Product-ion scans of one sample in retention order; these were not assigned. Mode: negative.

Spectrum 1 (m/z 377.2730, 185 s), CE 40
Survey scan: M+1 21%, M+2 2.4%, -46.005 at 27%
"MZ","I(rel)"
"377.2729","100"
"301.7801","8"
"281.2492","13"
"151.1743","4"
"105.8938","4"
"96.9590","95"

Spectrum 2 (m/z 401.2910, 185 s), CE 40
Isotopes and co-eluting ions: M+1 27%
"MZ","I(rel)"
"383.4019","33"
"301.7818","100"
"101.0704","42"
"99.9119","36"

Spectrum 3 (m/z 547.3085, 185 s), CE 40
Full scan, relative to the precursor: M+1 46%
"MZ","I(rel)"
"465.3045","94"
"309.7181","4"
"301.7920","9"
"96.9589","100"

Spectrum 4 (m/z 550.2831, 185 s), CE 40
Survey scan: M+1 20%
"MZ","I(rel)"
"550.2828","47"
"465.3041","45"
"408.1756","4"
"193.8532","4"
"96.9590","100"
"61.9873","10"

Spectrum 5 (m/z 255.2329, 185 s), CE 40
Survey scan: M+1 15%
"MZ","I(rel)"
"255.2329","100"
"81.1030","1"

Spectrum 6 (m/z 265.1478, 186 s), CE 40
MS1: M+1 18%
"MZ","I(rel)"
"265.1480","85"
"96.9589","100"

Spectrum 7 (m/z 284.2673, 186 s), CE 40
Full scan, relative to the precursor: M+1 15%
"MZ","I(rel)"
"284.2677","100"
"142.5976","2"
"71.0652","2"
"56.8317","2"

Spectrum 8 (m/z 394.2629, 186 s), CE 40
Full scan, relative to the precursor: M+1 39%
"MZ","I(rel)"
"335.9780","22"
"311.0086","22"
"301.8044","45"
"301.7722","27"
"181.8328","24"
"126.0714","20"
"68.9050","19"
"61.9869","100"

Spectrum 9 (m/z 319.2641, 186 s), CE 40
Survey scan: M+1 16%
"MZ","I(rel)"
"319.2643","100"
"314.8380","1"
"236.0770","1"
"162.0062","1"
"143.9983","1"
"59.0127","2"

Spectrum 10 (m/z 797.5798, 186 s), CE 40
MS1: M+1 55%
"MZ","I(rel)"
"612.8336","8"
"511.0387","9"
"505.0624","9"
"465.3040","100"
"301.7818","18"
"96.9589","85"

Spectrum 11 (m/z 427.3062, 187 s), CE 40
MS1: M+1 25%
"MZ","I(rel)"
"301.7992","100"
"191.4052","75"
"168.7895","71"
"157.3530","79"
"124.6127","76"
"110.7949","86"
"103.2943","65"
"98.6881","70"
"90.4900","73"
"87.9425","72"
"58.3160","64"
"57.4222","81"

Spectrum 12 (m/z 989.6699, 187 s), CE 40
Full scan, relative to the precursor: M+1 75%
"MZ","I(rel)"
"465.3045","100"
"301.7959","5"
"96.9589","74"

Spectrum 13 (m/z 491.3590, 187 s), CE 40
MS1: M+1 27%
"MZ","I(rel)"
"301.8015","100"
"248.1705","83"
"218.9888","95"
"90.9489","87"

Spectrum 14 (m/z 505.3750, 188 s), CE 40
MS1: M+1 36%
"MZ","I(rel)"
"486.7799","9"
"384.8971","9"
"301.8004","19"
"250.2316","7"
"59.0125","100"

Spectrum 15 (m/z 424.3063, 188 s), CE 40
"MZ","I(rel)"
"347.1299","76"
"301.8097","100"
"301.7769","100"
"155.8842","64"

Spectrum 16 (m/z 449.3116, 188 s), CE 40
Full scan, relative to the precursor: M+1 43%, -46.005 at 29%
"MZ","I(rel)"
"388.4088","36"
"301.7867","60"
"206.1705","31"
"59.0126","100"

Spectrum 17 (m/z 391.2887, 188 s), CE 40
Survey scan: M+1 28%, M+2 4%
"MZ","I(rel)"
"59.0125","100"

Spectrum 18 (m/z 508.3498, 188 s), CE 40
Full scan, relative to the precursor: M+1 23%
"MZ","I(rel)"
"301.7890","69"
"277.5930","22"
"240.3537","20"
"173.7601","20"
"169.0851","19"
"109.8032","20"
"80.3355","23"
"61.9872","100"

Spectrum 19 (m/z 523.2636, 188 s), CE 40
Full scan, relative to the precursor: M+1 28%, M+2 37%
"MZ","I(rel)"
"523.2622","60"
"465.3024","87"
"305.0702","18"
"301.8057","29"
"162.0907","16"
"138.1517","15"
"114.9110","17"
"96.9591","100"
"90.0656","17"

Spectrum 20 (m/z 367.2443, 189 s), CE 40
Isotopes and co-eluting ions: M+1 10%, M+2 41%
"MZ","I(rel)"
"363.8322","42"
"357.1697","51"
"301.8067","100"
"301.7711","69"
"248.8835","44"
"90.1272","37"
"66.0915","36"

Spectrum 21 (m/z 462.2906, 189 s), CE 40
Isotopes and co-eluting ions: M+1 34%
"MZ","I(rel)"
"462.2846","100"
"311.2957","60"
"301.7815","14"
"294.8990","8"
"154.9774","9"
"125.1539","8"
"121.9539","71"

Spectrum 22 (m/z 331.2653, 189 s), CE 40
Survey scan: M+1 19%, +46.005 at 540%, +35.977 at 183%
"MZ","I(rel)"
"331.2660","100"
"316.1850","5"
"313.2581","15"
"301.7978","7"
"295.2467","12"
"134.8407","6"
"84.0274","5"

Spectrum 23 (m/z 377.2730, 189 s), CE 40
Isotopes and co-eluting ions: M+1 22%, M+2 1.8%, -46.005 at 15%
"MZ","I(rel)"
"319.7437","35"
"311.0817","36"
"301.7983","100"
"215.1426","28"
"100.9321","28"

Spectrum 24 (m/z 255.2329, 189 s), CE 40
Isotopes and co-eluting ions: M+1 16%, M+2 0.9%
"MZ","I(rel)"
"255.2328","100"
"255.1684","1"

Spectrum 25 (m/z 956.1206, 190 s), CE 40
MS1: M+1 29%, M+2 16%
"MZ","I(rel)"
"623.3782","100"
"387.8289","96"
"322.9191","96"
"301.8029","93"
"214.9108","95"

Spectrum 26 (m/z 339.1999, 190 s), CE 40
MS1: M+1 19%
"MZ","I(rel)"
"339.1996","100"
"301.8070","6"
"183.0116","48"
"146.1446","7"
"94.0566","5"

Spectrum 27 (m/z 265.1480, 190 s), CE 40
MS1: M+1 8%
"MZ","I(rel)"
"265.1480","99"
"96.9588","100"

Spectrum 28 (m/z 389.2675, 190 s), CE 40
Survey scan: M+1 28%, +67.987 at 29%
"MZ","I(rel)"
"389.2669","18"
"362.0488","6"
"349.0356","6"
"307.2641","100"
"301.7873","7"
"180.8980","5"
"82.9779","6"
"59.0126","42"

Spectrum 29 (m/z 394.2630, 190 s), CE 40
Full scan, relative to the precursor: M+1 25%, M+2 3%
"MZ","I(rel)"
"325.8333","6"
"301.7983","13"
"110.9486","5"
"86.0144","6"
"61.9870","100"
"59.0126","12"

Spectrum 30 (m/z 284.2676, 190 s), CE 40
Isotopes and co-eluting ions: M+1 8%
"MZ","I(rel)"
"284.2678","100"
"254.2513","2"
"71.0696","2"

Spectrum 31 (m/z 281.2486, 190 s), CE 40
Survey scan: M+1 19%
"MZ","I(rel)"
"281.3210","1"
"281.2485","100"
"281.1526","1"

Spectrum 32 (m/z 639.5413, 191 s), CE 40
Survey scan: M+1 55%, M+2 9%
"MZ","I(rel)"
"307.2644","100"
"301.7981","22"
"201.1578","6"
"92.3505","5"
"75.8604","5"
"74.8313","6"
"64.8799","5"
"53.6999","5"

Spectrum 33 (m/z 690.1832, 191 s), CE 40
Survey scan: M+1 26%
"MZ","I(rel)"
"678.8688","12"
"580.2139","73"
"577.9641","10"
"363.6519","12"
"301.8003","12"
"255.2328","100"
"61.9873","14"

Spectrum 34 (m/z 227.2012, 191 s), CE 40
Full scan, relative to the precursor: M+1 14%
"MZ","I(rel)"
"227.2013","100"
"156.0821","5"
"57.0337","6"

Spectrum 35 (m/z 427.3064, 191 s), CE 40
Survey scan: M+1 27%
"MZ","I(rel)"
"421.7560","37"
"301.7960","100"
"215.8418","45"
"185.8238","42"
"142.9050","37"

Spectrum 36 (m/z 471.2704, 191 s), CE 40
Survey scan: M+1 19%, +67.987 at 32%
"MZ","I(rel)"
"389.2672","100"
"307.2641","99"
"301.7973","66"
"183.9908","32"
"82.9474","30"
"59.0127","61"

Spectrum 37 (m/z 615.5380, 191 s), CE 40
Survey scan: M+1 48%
"MZ","I(rel)"
"594.7879","21"
"373.0214","20"
"301.7948","40"
"283.2650","100"
"51.9855","20"

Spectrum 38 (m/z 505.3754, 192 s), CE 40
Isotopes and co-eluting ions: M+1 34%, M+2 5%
"MZ","I(rel)"
"445.3513","10"
"301.7866","15"
"277.2314","6"
"256.9718","7"
"204.7721","6"
"149.8294","7"
"59.0125","100"

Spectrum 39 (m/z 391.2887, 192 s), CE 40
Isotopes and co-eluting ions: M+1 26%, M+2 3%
"MZ","I(rel)"
"59.0125","100"

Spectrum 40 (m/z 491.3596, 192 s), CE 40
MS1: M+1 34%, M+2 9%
"MZ","I(rel)"
"301.7926","100"
"136.2779","37"
"105.8682","40"
"101.4770","39"
"83.7486","32"
"77.6329","43"
"63.2214","35"
"54.1461","36"
"50.2303","40"

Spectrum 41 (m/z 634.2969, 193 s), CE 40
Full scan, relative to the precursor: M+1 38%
"MZ","I(rel)"
"624.6688","9"
"598.5143","7"
"552.9821","9"
"312.2909","100"
"301.8014","13"
"214.9944","10"
"95.9715","6"
"86.8840","7"
"61.9871","44"
"52.9000","7"

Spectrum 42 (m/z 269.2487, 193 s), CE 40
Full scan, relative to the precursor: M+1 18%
"MZ","I(rel)"
"269.2485","100"
"269.2152","3"

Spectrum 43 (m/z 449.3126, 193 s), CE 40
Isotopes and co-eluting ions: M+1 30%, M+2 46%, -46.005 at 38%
"MZ","I(rel)"
"423.9682","68"
"301.7830","100"
"245.7764","81"
"97.9563","67"
"82.8937","71"

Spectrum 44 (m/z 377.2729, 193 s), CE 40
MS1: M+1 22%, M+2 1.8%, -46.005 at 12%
"MZ","I(rel)"
"329.3926","38"
"301.7878","100"
"279.7803","41"
"188.0669","36"
"110.9480","44"

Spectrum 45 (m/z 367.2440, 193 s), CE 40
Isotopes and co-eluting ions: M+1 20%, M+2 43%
"MZ","I(rel)"
"301.7886","100"
"269.9286","27"
"212.1687","31"

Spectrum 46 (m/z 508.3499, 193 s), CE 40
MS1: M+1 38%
"MZ","I(rel)"
"301.8071","34"
"260.8309","23"
"86.0197","22"
"61.9873","100"

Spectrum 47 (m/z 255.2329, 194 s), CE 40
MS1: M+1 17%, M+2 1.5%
"MZ","I(rel)"
"255.2328","100"
"154.9471","1"

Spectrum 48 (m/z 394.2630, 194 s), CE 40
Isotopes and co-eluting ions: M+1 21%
"MZ","I(rel)"
"330.2080","6"
"301.7868","18"
"152.8947","6"
"92.9351","6"
"61.9871","100"
"59.0126","8"

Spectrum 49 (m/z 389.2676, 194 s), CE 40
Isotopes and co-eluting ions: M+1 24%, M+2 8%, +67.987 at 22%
"MZ","I(rel)"
"389.2669","18"
"378.7889","6"
"359.9472","6"
"313.2848","5"
"307.2650","100"
"301.8036","10"
"59.0126","42"

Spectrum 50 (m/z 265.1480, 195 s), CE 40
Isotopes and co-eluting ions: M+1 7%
"MZ","I(rel)"
"265.1483","94"
"96.9589","100"

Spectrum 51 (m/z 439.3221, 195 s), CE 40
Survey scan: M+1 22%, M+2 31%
"MZ","I(rel)"
"439.3224","100"
"383.2951","28"
"341.2805","9"
"301.8022","10"
"185.0099","8"
"120.8415","8"
"92.0094","7"
"86.0226","8"
"73.0283","20"
"59.0127","21"

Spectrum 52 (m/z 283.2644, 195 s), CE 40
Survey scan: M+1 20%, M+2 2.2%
"MZ","I(rel)"
"283.2639","100"
"70.8140","1"

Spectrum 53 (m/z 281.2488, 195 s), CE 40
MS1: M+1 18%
"MZ","I(rel)"
"281.2485","100"
"281.1764","1"

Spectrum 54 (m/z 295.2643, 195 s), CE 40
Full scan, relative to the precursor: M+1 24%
"MZ","I(rel)"
"295.2636","100"
"178.4861","2"
"147.5466","2"
"107.7705","3"
"95.8422","2"
"83.5901","3"

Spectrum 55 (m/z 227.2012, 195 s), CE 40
"MZ","I(rel)"
"227.2015","100"
"189.6999","5"
"107.4542","7"

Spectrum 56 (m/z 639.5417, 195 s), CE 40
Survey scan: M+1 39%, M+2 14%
"MZ","I(rel)"
"454.5479","12"
"432.7039","12"
"350.2357","12"
"307.2645","100"
"301.7987","40"
"215.2708","12"
"196.9405","11"
"193.9601","10"
"126.8643","11"
"61.9872","15"
"55.8986","9"
"50.0619","10"

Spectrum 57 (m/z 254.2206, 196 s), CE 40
"MZ","I(rel)"
"254.2204","100"
"116.4455","10"
"111.6113","8"
"107.4544","9"
"51.3256","8"
"50.4574","7"

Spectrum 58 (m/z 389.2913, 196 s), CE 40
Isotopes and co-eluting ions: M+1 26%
"MZ","I(rel)"
"327.9536","23"
"307.2645","35"
"301.8001","32"
"59.0126","100"

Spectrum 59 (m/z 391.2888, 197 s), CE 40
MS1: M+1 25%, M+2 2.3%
"MZ","I(rel)"
"59.0125","100"

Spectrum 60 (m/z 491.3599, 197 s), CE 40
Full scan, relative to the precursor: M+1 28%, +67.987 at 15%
"MZ","I(rel)"
"384.3696","87"
"301.7778","100"
"185.4923","81"
"106.6467","88"
"103.1465","77"
"78.2808","77"
"73.3393","84"

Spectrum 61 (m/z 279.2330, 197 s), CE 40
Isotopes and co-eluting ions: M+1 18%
"MZ","I(rel)"
"279.2328","100"
"96.9590","4"
"59.0128","4"

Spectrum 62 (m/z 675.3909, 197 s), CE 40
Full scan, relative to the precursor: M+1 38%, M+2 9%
"MZ","I(rel)"
"628.3635","9"
"359.2567","8"
"301.7917","39"
"61.9870","100"

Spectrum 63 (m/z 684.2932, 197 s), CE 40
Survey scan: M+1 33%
"MZ","I(rel)"
"472.0686","27"
"312.2916","100"
"301.7888","43"
"112.9841","30"

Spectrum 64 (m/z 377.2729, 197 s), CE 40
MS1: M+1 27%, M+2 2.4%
"MZ","I(rel)"
"374.7693","38"
"301.7827","50"
"295.2626","100"
"249.8023","44"
"196.1435","48"

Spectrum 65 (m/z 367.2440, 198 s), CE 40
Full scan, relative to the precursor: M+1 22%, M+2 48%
"MZ","I(rel)"
"310.0020","74"
"301.8034","100"
"205.2292","66"
"182.0292","65"
"84.1066","67"

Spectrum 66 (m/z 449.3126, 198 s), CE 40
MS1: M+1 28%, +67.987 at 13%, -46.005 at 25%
"MZ","I(rel)"
"405.9099","47"
"301.7826","100"
"168.8799","40"
"141.8458","38"
"123.9221","41"
"64.9537","42"

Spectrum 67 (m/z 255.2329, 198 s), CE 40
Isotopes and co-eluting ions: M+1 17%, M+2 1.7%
"MZ","I(rel)"
"255.2960","1"
"255.2328","100"

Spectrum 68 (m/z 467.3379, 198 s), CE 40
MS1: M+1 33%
"MZ","I(rel)"
"301.8073","10"
"301.7675","9"
"154.8324","5"
"104.0965","4"
"87.0673","5"
"59.0125","100"

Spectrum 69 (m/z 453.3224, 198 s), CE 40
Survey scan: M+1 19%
"MZ","I(rel)"
"435.3848","100"
"301.7895","74"
"244.8310","59"
"128.0159","49"
"90.0315","53"
"56.8959","53"

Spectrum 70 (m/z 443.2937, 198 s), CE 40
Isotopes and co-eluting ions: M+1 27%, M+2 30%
"MZ","I(rel)"
"301.7986","100"
"279.7933","58"
"227.5838","51"
"217.3649","54"
"80.2570","45"
"74.2674","51"
"58.4753","51"

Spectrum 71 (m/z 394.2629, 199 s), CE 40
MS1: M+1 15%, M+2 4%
"MZ","I(rel)"
"301.7890","11"
"261.7203","6"
"237.2856","6"
"106.9405","6"
"61.9870","100"
"59.0127","8"

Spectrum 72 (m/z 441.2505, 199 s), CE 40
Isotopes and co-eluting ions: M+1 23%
"MZ","I(rel)"
"441.2538","58"
"381.2310","100"
"311.1513","50"
"147.9679","29"
"95.0715","28"
"93.1283","34"
"59.0128","98"

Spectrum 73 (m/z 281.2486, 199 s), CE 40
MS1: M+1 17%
"MZ","I(rel)"
"281.2487","100"
"281.1770","1"

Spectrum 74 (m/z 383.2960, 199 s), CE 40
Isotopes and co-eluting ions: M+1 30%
"MZ","I(rel)"
"383.2950","100"
"339.3061","6"
"333.7390","5"
"301.7827","6"
"233.1913","5"
"179.0197","5"
"149.0401","5"
"116.9664","5"
"101.9284","5"
"83.0491","15"
"59.0125","6"
"53.9106","5"

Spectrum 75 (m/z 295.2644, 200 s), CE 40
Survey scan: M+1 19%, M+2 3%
"MZ","I(rel)"
"295.2639","100"
"118.8940","1"

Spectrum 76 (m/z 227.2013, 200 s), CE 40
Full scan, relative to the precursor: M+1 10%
"MZ","I(rel)"
"227.2009","100"
"198.1960","6"
"140.9776","5"
"137.1116","6"
"57.0334","7"

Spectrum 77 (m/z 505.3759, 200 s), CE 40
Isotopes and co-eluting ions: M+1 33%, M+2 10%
"MZ","I(rel)"
"447.3831","5"
"445.3526","7"
"330.1947","5"
"301.7892","8"
"284.9043","5"
"247.1642","6"
"215.7944","6"
"59.0126","100"
"53.0317","4"

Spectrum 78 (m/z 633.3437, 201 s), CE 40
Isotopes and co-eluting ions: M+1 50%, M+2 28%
"MZ","I(rel)"
"509.7001","9"
"301.8015","8"
"144.8555","8"
"127.1141","7"
"61.9871","100"

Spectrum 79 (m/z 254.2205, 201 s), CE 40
"MZ","I(rel)"
"254.2204","100"
"244.9268","8"
"125.9807","8"
"54.8974","9"

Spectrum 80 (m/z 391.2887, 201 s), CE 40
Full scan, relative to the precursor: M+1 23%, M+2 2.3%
"MZ","I(rel)"
"59.0126","100"

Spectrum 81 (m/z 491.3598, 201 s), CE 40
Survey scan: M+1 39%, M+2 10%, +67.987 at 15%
"MZ","I(rel)"
"362.7585","74"
"301.7877","100"
"167.4027","58"
"130.5898","72"
"111.3332","68"
"52.9548","58"

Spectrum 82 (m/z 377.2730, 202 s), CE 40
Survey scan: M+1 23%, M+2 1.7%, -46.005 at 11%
"MZ","I(rel)"
"332.1891","57"
"314.3399","46"
"301.7877","100"
"199.4698","51"
"120.5446","42"
"97.4776","44"

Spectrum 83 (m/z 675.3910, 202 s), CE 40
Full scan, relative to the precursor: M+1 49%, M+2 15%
"MZ","I(rel)"
"301.7988","27"
"276.1490","8"
"215.2321","10"
"138.9572","8"
"126.8497","7"
"61.9870","100"

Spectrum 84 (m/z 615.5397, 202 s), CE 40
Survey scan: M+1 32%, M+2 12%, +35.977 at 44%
"MZ","I(rel)"
"301.7876","22"
"283.2643","100"
"175.8232","14"
"161.8253","14"
"105.9703","15"
"86.0191","14"
"59.0717","13"

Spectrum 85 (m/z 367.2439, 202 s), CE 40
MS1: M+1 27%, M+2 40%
"MZ","I(rel)"
"301.7973","100"
"157.0034","55"
"150.1086","44"
"127.8571","48"
"103.1269","44"
"59.0125","55"

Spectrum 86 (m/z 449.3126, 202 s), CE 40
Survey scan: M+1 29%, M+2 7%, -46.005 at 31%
"MZ","I(rel)"
"301.7877","100"
"93.8124","52"
"92.1381","45"
"79.3114","44"
"75.4515","46"
"74.4287","55"
"57.8297","45"
"57.8198","48"

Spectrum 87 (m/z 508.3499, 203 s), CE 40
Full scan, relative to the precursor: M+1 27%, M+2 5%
"MZ","I(rel)"
"505.7864","16"
"301.7907","39"
"216.1326","22"
"81.9923","16"
"61.9872","100"

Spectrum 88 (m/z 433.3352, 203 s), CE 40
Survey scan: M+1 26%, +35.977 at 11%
"MZ","I(rel)"
"368.8375","19"
"301.7972","38"
"257.7249","18"
"102.1268","21"
"59.0126","100"

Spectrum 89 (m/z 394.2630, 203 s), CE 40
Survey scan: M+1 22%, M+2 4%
"MZ","I(rel)"
"301.7919","19"
"86.0239","7"
"61.9871","100"
"59.8905","8"
"59.0126","11"

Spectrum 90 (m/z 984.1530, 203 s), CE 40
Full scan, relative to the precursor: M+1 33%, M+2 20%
"MZ","I(rel)"
"839.6699","58"
"638.1172","57"
"602.6646","57"
"499.1025","53"
"487.7136","48"
"429.3333","52"
"301.7792","100"

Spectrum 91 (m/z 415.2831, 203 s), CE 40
"MZ","I(rel)"
"415.2842","25"
"333.2794","100"
"301.7733","9"
"279.2986","7"
"236.9307","7"
"59.0125","83"

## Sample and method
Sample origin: Homo sapiens; Rickettsia parkeri
Instrument: Thermo Q Exactive HF hybrid Orbitrap
This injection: material: A549 cells; time: 4 days; strain: A549; treatment: Rickettsia parkeri infection
Study: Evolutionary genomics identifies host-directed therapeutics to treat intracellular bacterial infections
